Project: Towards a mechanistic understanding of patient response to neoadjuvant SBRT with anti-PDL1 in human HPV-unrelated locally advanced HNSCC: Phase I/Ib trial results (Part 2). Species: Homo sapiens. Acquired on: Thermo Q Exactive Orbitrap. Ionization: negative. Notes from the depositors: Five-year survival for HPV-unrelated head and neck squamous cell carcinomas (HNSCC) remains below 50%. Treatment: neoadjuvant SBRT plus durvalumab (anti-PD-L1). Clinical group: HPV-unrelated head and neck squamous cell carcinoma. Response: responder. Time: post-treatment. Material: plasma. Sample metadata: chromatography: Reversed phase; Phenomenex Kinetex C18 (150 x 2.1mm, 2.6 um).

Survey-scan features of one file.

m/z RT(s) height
309.856 231 1.2e4
238.870 232 1.2e5
239.871 232 6.4e4
147.029 232 5.0e4
580.325 232 3.2e4
585.360 232 1.9e4
259.819 232 1.7e4
98.965 232 1.6e4
411.887 232 1.5e4
310.854 232 1.4e4
101.932 232 9.6e3
234.872 232 1.1e5
378.241 232 9.1e4
346.055 232 2.8e4
590.345 232 1.9e4
342.798 232 1.4e4
128.958 232 1.1e4
171.910 232 3.0e4
338.795 232 2.2e4
241.869 232 9.4e3
140.034 232 9.1e3
173.008 233 9.7e4
118.898 233 4.5e4
207.105 233 3.4e4
125.899 233 2.4e4
138.894 233 2.4e4
312.855 233 2.1e4
80.010 233 1.4e4
152.885 233 1.4e4
145.013 233 1.2e4
143.914 233 4.3e4
262.819 233 2.4e4
161.099 233 2.0e4
344.005 233 1.5e4
142.974 233 1.2e4
196.894 233 3.9e4
126.055 233 1.3e4
176.082 233 1.2e4
156.065 233 1.1e4
219.087 233 1.1e4
258.818 233 1.1e4
340.796 234 3.3e4
118.997 234 1.4e4
217.071 234 1.1e4
340.000 234 9.9e3
69.016 234 8.6e3
291.945 234 2.5e4
78.958 235 8.5e4
129.018 235 7.2e4
244.939 235 3.3e4
202.928 235 3.2e4
273.942 235 3.0e4
299.044 235 2.9e4
176.935 235 2.0e4
240.081 235 1.5e4
318.899 235 1.4e4
408.888 235 1.4e4
112.011 235 1.3e4
177.040 235 1.1e4
261.819 235 1.1e4
103.029 235 1.1e4
116.981 235 1.0e4
285.083 235 1.2e5
138.889 235 8.0e4
214.859 235 5.8e4
296.828 235 5.2e4
414.887 235 2.3e4
372.808 235 2.1e4
256.846 235 2.1e4
161.912 235 1.9e4
442.016 235 1.3e4
306.857 235 1.2e4
287.080 235 9.1e3
290.945 235 1.8e5
217.853 235 1.3e5
66.016 235 6.9e4
292.837 235 5.1e4
218.852 235 3.4e4
264.952 235 1.4e4
372.971 235 1.3e4
413.887 235 1.2e4
276.820 235 1.1e4
178.883 235 1.1e4
293.997 236 1.7e4
412.886 236 1.6e4
336.795 236 1.4e4
294.993 236 6.3e4
156.959 236 1.6e4
317.779 236 1.5e4
236.816 236 2.6e4
632.171 236 1.2e4
293.943 236 8.8e3
234.819 237 6.8e4
158.949 237 1.6e4
125.899 237 1.6e4
200.858 237 1.4e4
117.002 237 1.4e4
159.938 237 1.0e4
426.022 237 5.0e4
140.964 237 4.4e4
316.779 237 4.3e4
199.850 237 1.6e4
183.946 237 1.2e4
141.054 237 1.1e4
405.028 237 1.0e4
264.820 237 9.5e3
213.149 237 9.2e3
312.927 238 2.8e4
185.954 238 2.7e4
200.949 238 2.6e4
164.010 238 2.4e4
285.942 238 1.4e4
182.959 238 1.3e4
297.828 238 1.3e4
316.898 238 1.1e4
199.133 238 1.0e4
130.050 238 7.7e3
66.010 238 1.6e4
235.820 238 1.3e4
293.837 238 1.0e4
115.005 239 4.0e4
88.039 239 8.4e3
227.936 240 1.2e4
190.841 240 9.1e3
180.841 240 3.6e4
136.897 240 4.0e4
191.093 240 2.0e4
188.887 240 1.9e4
101.974 240 1.1e4
147.019 240 8.2e3
155.001 241 1.8e5
105.044 241 1.8e5
178.843 241 3.6e4
108.044 241 1.9e4
187.888 241 1.7e4
131.043 241 1.7e4
189.888 241 9.2e3
123.055 241 2.0e5
100.984 241 7.6e4
95.979 241 7.6e4
96.976 241 3.7e4
248.978 241 2.6e4
117.044 241 2.5e4
115.989 241 2.0e4
147.055 241 2.0e4
402.994 241 1.8e4
125.899 241 1.8e4
184.889 241 1.6e4
96.983 241 1.5e4
110.071 241 1.3e4
184.874 241 1.3e4
119.034 241 1.3e4
186.887 241 1.1e4
353.010 241 9.4e3
368.984 241 9.4e3
119.060 242 6.2e4
505.988 242 4.9e4
196.909 242 3.1e4
210.078 242 1.7e4
129.044 242 1.5e4
482.960 242 1.3e4
154.927 243 1.2e4
93.021 243 9.7e3
195.905 243 1.7e5
99.005 243 8.0e4
192.910 243 6.0e4
156.920 243 4.7e4
107.037 243 3.3e4
190.073 243 2.2e4
169.051 243 1.6e4
152.082 243 1.3e4
149.054 243 1.2e4
184.985 243 1.2e4
108.038 243 1.1e4
118.968 243 8.4e3
123.007 243 8.3e3
131.035 243 1.2e5
138.909 243 4.0e4
181.008 243 1.5e4
190.061 243 1.4e4
272.883 244 8.3e4
273.883 244 1.9e4
122.071 244 1.3e4
220.913 244 1.3e4
129.018 245 2.1e4
172.051 245 1.1e4
232.965 245 2.2e4
272.957 245 1.1e4
176.983 245 6.4e4
259.007 245 3.3e4
163.966 245 1.2e4
200.910 245 1.1e4
114.988 245 1.1e4
208.920 245 1.1e4
246.981 245 8.1e3
141.016 246 1.8e5
213.001 246 1.4e5
190.954 246 4.1e4
206.897 246 3.9e4
190.888 246 2.5e4
